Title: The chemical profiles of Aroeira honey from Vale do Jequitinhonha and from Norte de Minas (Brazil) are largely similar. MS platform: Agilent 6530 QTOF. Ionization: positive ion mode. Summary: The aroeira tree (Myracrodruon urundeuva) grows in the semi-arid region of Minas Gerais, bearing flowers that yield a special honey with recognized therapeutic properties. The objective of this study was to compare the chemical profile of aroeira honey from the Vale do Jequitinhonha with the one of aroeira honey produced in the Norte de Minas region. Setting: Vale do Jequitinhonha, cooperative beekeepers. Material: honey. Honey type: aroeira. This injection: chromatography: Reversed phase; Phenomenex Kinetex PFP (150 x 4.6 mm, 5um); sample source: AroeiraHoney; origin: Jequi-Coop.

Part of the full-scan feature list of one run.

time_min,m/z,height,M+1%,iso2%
7.46,158.097,9.4e2,-,-
7.46,363.111,9.4e2,-,-
7.46,217.105,2.1e3,-,-
7.46,258.170,1.6e3,-,-
7.46,395.180,1.2e3,-,-
7.46,175.920,9.7e2,-,-
7.47,222.115,1.6e3,-,-
7.47,144.102,1.1e3,-,-
7.47,114.934,9.9e2,-,-
7.48,319.165,1.6e3,-,-
7.48,119.050,1.4e3,-,-
7.48,216.124,1.1e3,-,-
7.49,179.071,2.8e3,-,-
7.49,374.181,2.1e3,-,-
7.49,107.074,1.6e3,-,-
7.49,264.122,1.0e3,-,-
7.49,193.932,9.8e2,-,-
7.50,322.129,2.3e3,-,-
7.50,441.300,1.1e3,-,-
7.50,132.103,9.5e2,-,-
7.51,310.093,1.7e3,-,-
7.51,107.049,1.1e3,-,-
7.51,328.140,9.7e2,-,-
7.51,380.133,9.3e2,-,-
7.52,265.027,1.2e3,-,-
7.52,311.134,1.1e3,-,-
7.52,289.116,1.0e3,-,-
7.53,146.060,2.3e3,-,-
7.53,126.948,1.1e3,-,-
7.53,359.155,1.1e3,37,-
7.53,308.113,9.7e2,-,-
7.55,374.184,2.6e3,-,-
7.56,322.202,2.6e3,28,-
7.56,313.127,2.2e3,-,-
7.56,185.108,1.0e3,-,-
7.56,238.144,1.0e3,-,-
7.56,124.040,1.0e3,-,-
7.57,315.156,1.4e3,-,-
7.57,185.113,1.3e3,-,-
7.57,165.055,1.1e3,-,-
7.57,309.098,3.7e3,-,-
7.57,367.102,2.3e3,-,-
7.57,190.087,2.2e3,-,-
7.57,122.054,1.1e3,-,-
7.57,303.142,1.0e3,-,-
7.57,158.997,9.6e2,-,-
7.57,122.070,9.5e2,-,-
7.57,236.130,9.4e2,-,-
7.58,502.191,1.9e3,-,-
7.58,281.102,1.2e3,-,-
7.59,109.066,1.6e3,-,-
7.59,310.097,1.5e3,-,-
7.59,140.958,1.2e3,-,-
7.59,170.996,1.1e3,-,-
7.59,243.117,9.7e2,-,-
7.60,153.139,2.6e3,-,-
7.60,149.060,1.8e3,-,-
7.60,135.043,1.2e3,-,-
7.60,164.071,1.1e3,-,-
7.60,542.185,1.1e3,-,-
7.60,501.159,1.1e3,-,-
7.60,138.967,9.6e2,-,-
7.60,126.949,9.4e2,-,-
7.61,521.205,2.8e3,-,-
7.61,219.050,9.2e2,-,-
7.63,134.096,2.9e3,-,-
7.63,227.126,1.5e3,-,-
7.63,194.117,1.2e3,-,-
7.63,216.980,1.0e3,-,-
7.63,207.032,9.7e2,-,-
7.63,105.032,9.5e2,-,-
7.64,322.199,1.6e3,-,-
7.64,382.147,1.2e3,-,-
7.66,291.135,2.3e3,-,-
7.66,265.023,1.8e3,-,-
7.66,217.106,1.7e3,-,-
7.66,298.098,1.1e3,-,-
7.67,280.156,1.6e3,-,-
7.67,298.164,1.1e3,-,-
7.67,104.107,1.0e3,-,-
7.67,201.121,9.7e2,-,-
7.68,341.267,1.2e3,-,-
7.68,245.079,1.8e3,-,-
7.68,152.981,1.4e3,-,-
7.68,108.080,1.0e3,-,-
7.68,107.087,1.0e3,-,-
7.68,121.098,9.8e2,-,-
7.69,121.029,3.2e3,-,-
7.69,393.295,2.2e3,-,-
7.69,208.097,1.3e3,-,-
7.69,111.046,1.2e3,-,-
7.69,255.270,1.2e3,-,-
7.69,261.042,1.1e3,-,-
7.69,192.139,1.0e3,-,-
7.69,105.035,1.0e3,-,-
7.70,297.241,3.6e3,18,-
7.70,315.158,2.7e3,33,-
7.70,279.160,1.9e3,-,-
7.70,273.184,1.6e3,-,-
7.70,363.114,1.1e3,-,-
7.71,165.102,3.8e3,-,-
7.71,329.172,2.9e3,29,-
7.71,315.154,2.1e3,-,-
7.71,400.197,1.3e3,-,-
7.71,325.273,1.3e3,-,-
7.71,208.095,1.3e3,-,-
7.71,162.092,1.1e3,-,-
7.71,148.076,9.9e2,-,-
7.71,243.942,9.5e2,-,-
7.72,179.070,3.7e3,17,-
7.72,367.101,2.5e3,-,-
7.72,353.303,1.4e3,-,-
7.72,334.125,1.4e3,-,-
7.72,281.137,1.2e3,-,-
7.72,126.964,1.1e3,-,-
7.72,127.073,1.1e3,-,-
7.72,136.112,1.0e3,-,-
7.73,312.145,2.9e3,-,-
7.73,196.097,1.9e3,-,-
7.73,141.959,1.6e3,-,-
7.73,363.110,9.5e2,-,-
7.73,389.181,1.4e3,-,-
7.73,325.269,1.3e3,-,-
7.73,341.266,1.1e3,-,-
7.74,381.143,3.2e3,-,-
7.74,277.098,9.5e2,-,-
7.75,167.035,1.3e3,-,-
7.75,135.080,1.3e3,-,-
7.75,311.137,1.0e3,-,-
7.76,402.114,1.3e3,-,-
7.76,351.080,1.3e3,-,-
7.76,287.064,1.0e3,-,-
7.76,223.107,9.8e2,-,-
7.77,943.992,1.4e3,-,-
7.77,219.077,1.2e3,-,-
7.77,134.942,9.3e2,-,-
7.78,244.942,2.0e3,-,-
7.78,120.954,1.8e3,-,-
7.78,351.077,1.5e3,-,-
7.78,529.154,3.1e3,33,-
7.78,309.100,2.2e3,-,-
7.78,146.060,1.9e3,-,-
7.78,134.894,1.4e3,-,-
7.78,133.065,1.4e3,-,-
7.78,123.099,9.4e2,-,-
7.79,394.300,1.1e3,-,-
7.79,174.150,1.1e3,-,-
7.80,154.975,1.2e3,-,-
7.80,272.149,1.2e3,-,-
7.81,248.108,1.0e3,-,-
7.81,419.315,9.4e2,-,-
7.82,374.183,1.5e3,-,-
7.82,243.941,9.8e2,-,-
7.82,201.121,9.2e2,-,-
7.83,120.909,1.0e3,-,-
7.84,247.108,3.4e3,-,-
7.84,264.125,1.5e3,-,-
7.84,441.800,1.2e3,-,-
7.84,271.205,9.5e2,-,-
7.85,122.967,1.3e3,-,-
7.86,279.159,1.9e3,-,-
7.86,253.108,1.8e3,-,-
7.86,111.045,1.3e3,-,-
7.86,298.243,9.2e2,-,-
7.87,158.061,2.1e3,-,-
7.87,140.961,1.1e3,-,-
7.87,105.033,9.5e2,-,-
7.87,175.086,9.5e2,-,-
7.88,157.076,3.5e3,-,-
7.88,275.111,2.2e3,-,-
7.88,351.083,1.3e3,-,-
7.88,151.112,9.3e2,-,-
7.89,109.028,1.9e3,-,-
7.89,121.102,9.7e2,-,-
7.90,414.270,2.0e3,-,-
7.90,374.183,9.8e2,-,-
7.90,208.098,9.7e2,-,-
7.91,167.036,1.3e3,-,-
7.91,320.133,1.0e3,-,-
7.92,353.303,1.6e3,-,-
7.92,338.146,1.3e3,-,-
7.92,122.055,1.1e3,-,-
7.93,146.062,1.4e3,-,-
7.94,441.804,1.1e3,-,-
7.94,309.095,1.1e3,-,-
7.95,479.166,1.4e3,-,-
7.95,327.134,3.7e3,35,-
7.95,363.113,1.3e3,-,-
7.95,105.034,1.2e3,-,-
7.95,107.086,1.2e3,-,-
7.95,151.029,1.1e3,-,-
7.95,108.081,1.1e3,-,-
7.95,176.070,1.0e3,-,-
7.96,120.057,3.0e3,-,-
7.96,393.298,2.1e3,-,-
7.96,359.121,1.6e3,-,-
7.96,117.057,1.3e3,-,-
7.96,123.117,1.2e3,-,-
7.96,111.010,1.1e3,-,-
7.97,120.055,2.8e3,-,-
